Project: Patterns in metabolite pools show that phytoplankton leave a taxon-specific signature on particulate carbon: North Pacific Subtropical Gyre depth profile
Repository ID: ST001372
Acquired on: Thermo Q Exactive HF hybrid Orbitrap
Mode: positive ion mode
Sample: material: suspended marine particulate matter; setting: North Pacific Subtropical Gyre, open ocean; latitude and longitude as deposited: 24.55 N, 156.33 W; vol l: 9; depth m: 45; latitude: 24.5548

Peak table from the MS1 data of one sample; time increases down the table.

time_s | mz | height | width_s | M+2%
37 | 307.458 | 4.8e5 | 2 | -
37 | 370.937 | 2.8e5 | 1 | -
38 | 510.860 | 4.0e5 | 2 | -
38 | 487.843 | 2.7e5 | 1 | -
38 | 251.940 | 2.6e5 | 2 | -
38 | 247.969 | 1.7e5 | 2 | -
43 | 546.675 | 6.4e5 | 1 | -
43 | 294.782 | 6.4e5 | 1 | -
43 | 428.700 | 6.2e5 | 1 | -
43 | 478.687 | 5.9e5 | 1 | -
43 | 260.815 | 5.8e5 | 1 | -
43 | 275.853 | 5.7e5 | 1 | -
43 | 386.761 | 5.7e5 | 1 | -
43 | 234.827 | 5.7e5 | 1 | -
43 | 215.897 | 5.4e5 | 1 | -
43 | 476.690 | 5.3e5 | 1 | -
43 | 444.720 | 5.3e5 | 1 | -
43 | 246.852 | 5.2e5 | 2 | -
43 | 290.788 | 5.1e5 | 1 | -
43 | 270.798 | 5.0e5 | 1 | -
43 | 536.646 | 4.7e5 | 1 | -
43 | 492.650 | 4.6e5 | 1 | -
43 | 416.734 | 4.3e5 | 1 | -
43 | 330.754 | 4.2e5 | 1 | -
43 | 142.901 | 4.2e5 | 1 | -
43 | 232.829 | 4.1e5 | 1 | -
43 | 340.783 | 3.6e5 | 2 | -
43 | 364.767 | 3.5e5 | 1 | -
43 | 236.824 | 2.8e5 | 1 | -
43 | 388.712 | 2.8e5 | 1 | -
43 | 306.808 | 2.6e5 | 1 | -
43 | 214.836 | 2.4e5 | 1 | -
44 | 578.698 | 6.1e5 | 1 | -
44 | 326.824 | 6.0e5 | 3 | -
44 | 222.868 | 5.7e5 | 2 | -
44 | 200.877 | 5.7e5 | 2 | -
44 | 494.751 | 5.6e5 | 2 | -
44 | 186.897 | 5.6e5 | 2 | -
44 | 622.695 | 5.2e5 | 2 | -
44 | 300.877 | 4.9e5 | 3 | -
44 | 196.926 | 4.8e5 | 2 | -
44 | 271.919 | 4.8e5 | 5 | -
44 | 270.862 | 4.8e5 | 3 | -
44 | 98.919 | 4.2e5 | 2 | -
44 | 273.916 | 4.0e5 | 5 | -
44 | 225.926 | 3.9e5 | 2 | -
44 | 224.865 | 3.9e5 | 2 | -
44 | 169.965 | 3.9e5 | 2 | -
44 | 624.691 | 3.8e5 | 2 | -
44 | 282.824 | 3.7e5 | 2 | -
44 | 358.836 | 3.7e5 | 3 | -
44 | 386.779 | 3.6e5 | 2 | -
44 | 290.848 | 3.5e5 | 1 | -
44 | 124.898 | 3.4e5 | 1 | -
44 | 288.851 | 3.3e5 | 1 | -
44 | 444.738 | 3.2e5 | 1 | -
44 | 356.839 | 3.2e5 | 3 | -
44 | 126.896 | 3.1e5 | 2 | -
44 | 202.874 | 3.0e5 | 4 | -
44 | 328.803 | 3.0e5 | 1 | -
44 | 227.923 | 2.9e5 | 1 | -
44 | 173.079 | 2.9e5 | 4 | -
44 | 316.795 | 2.9e5 | 1 | -
44 | 241.904 | 2.8e5 | 2 | -
44 | 185.978 | 2.3e5 | 1 | -
44 | 382.828 | 6.3e5 | 2 | -
44 | 586.730 | 6.1e5 | 1 | -
44 | 462.781 | 6.0e5 | 2 | -
44 | 298.880 | 5.7e5 | 3 | -
44 | 520.740 | 5.5e5 | 2 | -
44 | 183.945 | 5.5e5 | 4 | -
44 | 450.815 | 5.5e5 | 2 | -
44 | 508.774 | 5.4e5 | 2 | -
44 | 566.733 | 5.2e5 | 2 | -
44 | 632.723 | 5.0e5 | 2 | -
44 | 182.079 | 4.8e5 | 2 | -
44 | 588.727 | 4.0e5 | 1 | -
44 | 584.733 | 4.0e5 | 2 | -
44 | 394.811 | 4.0e5 | 2 | -
44 | 644.689 | 3.5e5 | 2 | -
44 | 278.876 | 3.3e5 | 2 | -
44 | 426.824 | 3.3e5 | 2 | -
44 | 576.761 | 3.1e5 | 2 | -
44 | 690.682 | 2.8e5 | 2 | -
44 | 630.726 | 2.6e5 | 1 | -
44 | 290.856 | 2.6e5 | 2 | -
44 | 652.721 | 2.4e5 | 2 | -
44 | 137.063 | 6.2e5 | 3 | -
44 | 376.897 | 6.2e5 | 2 | -
44 | 526.835 | 6.2e5 | 1 | -
44 | 280.891 | 6.2e5 | 2 | -
44 | 582.796 | 6.1e5 | 1 | -
44 | 596.759 | 6.1e5 | 2 | -
44 | 201.056 | 5.9e5 | 2 | -
44 | 594.762 | 5.6e5 | 2 | -
44 | 572.768 | 5.5e5 | 2 | -
44 | 366.868 | 5.4e5 | 2 | -
44 | 164.128 | 5.3e5 | 2 | -
44 | 584.793 | 5.3e5 | 2 | -
44 | 604.791 | 5.2e5 | 1 | -
44 | 422.883 | 5.2e5 | 1 | -
44 | 177.996 | 5.2e5 | 3 | -
44 | 430.915 | 5.2e5 | 1 | -
44 | 606.788 | 5.0e5 | 1 | -
44 | 297.926 | 5.0e5 | 3 | -
44 | 642.752 | 5.0e5 | 2 | -
44 | 338.850 | 5.0e5 | 2 | -
44 | 404.840 | 4.8e5 | 2 | -
44 | 592.825 | 4.7e5 | 1 | -
44 | 310.906 | 4.6e5 | 2 | -
44 | 414.869 | 4.5e5 | 2 | -
44 | 111.010 | 4.3e5 | 10 | -
44 | 530.769 | 4.3e5 | 2 | -
44 | 396.808 | 4.2e5 | 2 | -
44 | 548.829 | 4.2e5 | 1 | -
44 | 654.718 | 4.2e5 | 2 | -
44 | 368.865 | 4.1e5 | 2 | -
44 | 434.855 | 4.1e5 | 2 | -
44 | 392.857 | 4.1e5 | 2 | -
44 | 283.945 | 4.0e5 | 3 | -
44 | 165.064 | 4.0e5 | 2 | -
44 | 242.926 | 3.9e5 | 1 | -
44 | 472.810 | 3.8e5 | 2 | -
44 | 468.876 | 3.6e5 | 1 | -
44 | 614.820 | 3.6e5 | 2 | -
44 | 640.755 | 3.5e5 | 1 | -
44 | 406.837 | 3.5e5 | 1 | -
44 | 652.781 | 3.3e5 | 1 | -
44 | 518.803 | 3.3e5 | 2 | -
44 | 472.827 | 3.2e5 | 1 | -
44 | 234.894 | 3.1e5 | 2 | -
44 | 346.863 | 3.1e5 | 2 | -
44 | 323.092 | 3.0e5 | 11 | -
44 | 710.740 | 2.9e5 | 1 | -
44 | 494.811 | 2.8e5 | 2 | -
44 | 462.798 | 2.7e5 | 2 | -
44 | 444.884 | 2.6e5 | 1 | -
44 | 492.814 | 2.3e5 | 2 | -
44 | 277.090 | 2.2e5 | 2 | -
44 | 644.749 | 2.0e5 | 1 | -
44 | 452.830 | 1.9e5 | 1 | -
44 | 185.942 | 1.8e5 | 4 | -
44 | 200.987 | 5.7e5 | 2 | -
44 | 291.977 | 5.6e5 | 2 | -
44 | 165.058 | 5.5e5 | 3 | -
44 | 334.915 | 5.3e5 | 2 | -
44 | 392.874 | 5.3e5 | 2 | -
44 | 365.106 | 3.8e5 | 3 | -
44 | 534.866 | 3.7e5 | 1 | -
44 | 152.947 | 3.5e5 | 2 | -
44 | 290.867 | 3.5e5 | 4 | -
44 | 193.131 | 3.5e5 | 4 | -
44 | 170.069 | 3.4e5 | 2 | -
44 | 193.063 | 3.4e5 | 5 | -
44 | 378.894 | 3.3e5 | 2 | -
44 | 169.030 | 3.3e5 | 2 | -
44 | 356.910 | 3.2e5 | 1 | -
44 | 198.110 | 3.1e5 | 2 | -
44 | 252.046 | 3.1e5 | 4 | -
44 | 450.833 | 3.0e5 | 2 | -
44 | 212.903 | 2.9e5 | 2 | -
44 | 247.949 | 2.7e5 | 6 | -
44 | 650.784 | 2.7e5 | 1 | -
44 | 243.998 | 2.5e5 | 4 | -
44 | 460.861 | 2.5e5 | 1 | -
44 | 180.574 | 2.4e5 | 5 | -
44 | 348.826 | 2.2e5 | 4 | -
44 | 326.884 | 2.0e5 | 1 | -
45 | 239.967 | 5.2e5 | 2 | -
45 | 165.070 | 5.1e5 | 6 | -
45 | 121.069 | 4.7e5 | 3 | -
45 | 271.163 | 4.7e5 | 2 | -
45 | 112.007 | 4.3e5 | 23 | -
45 | 116.002 | 4.3e5 | 6 | -
45 | 160.097 | 4.2e5 | 3 | -
45 | 257.978 | 4.0e5 | 2 | -
45 | 307.954 | 3.2e5 | 2 | -
45 | 142.054 | 2.7e5 | 9 | -
45 | 191.074 | 2.4e5 | 2 | -
45 | 175.119 | 2.3e5 | 3 | -
45 | 358.854 | 2.3e5 | 1 | -
45 | 278.027 | 2.0e5 | 7 | -
45 | 149.063 | 4.4e5 | 2 | -
45 | 168.100 | 4.2e5 | 2 | -
45 | 252.145 | 3.7e5 | 3 | -
45 | 102.971 | 3.5e5 | 14 | -
45 | 232.908 | 2.9e5 | 3 | -
45 | 182.058 | 2.5e5 | 1 | -
45 | 211.080 | 2.4e5 | 2 | -
45 | 145.061 | 1.9e5 | 3 | -
45 | 121.032 | 1.8e5 | 2 | -
45 | 99.532 | 1.8e5 | 5 | -
45 | 120.981 | 1.5e5 | 2 | -
45 | 123.115 | 1.5e5 | 2 | -
45 | 177.064 | 4.8e5 | 1 | -
45 | 134.081 | 3.5e5 | 3 | -
45 | 346.889 | 1.9e5 | 5 | -
46 | 273.095 | 4.7e5 | 3 | -
46 | 278.901 | 3.8e5 | 5 | -
46 | 162.076 | 3.7e5 | 2 | -
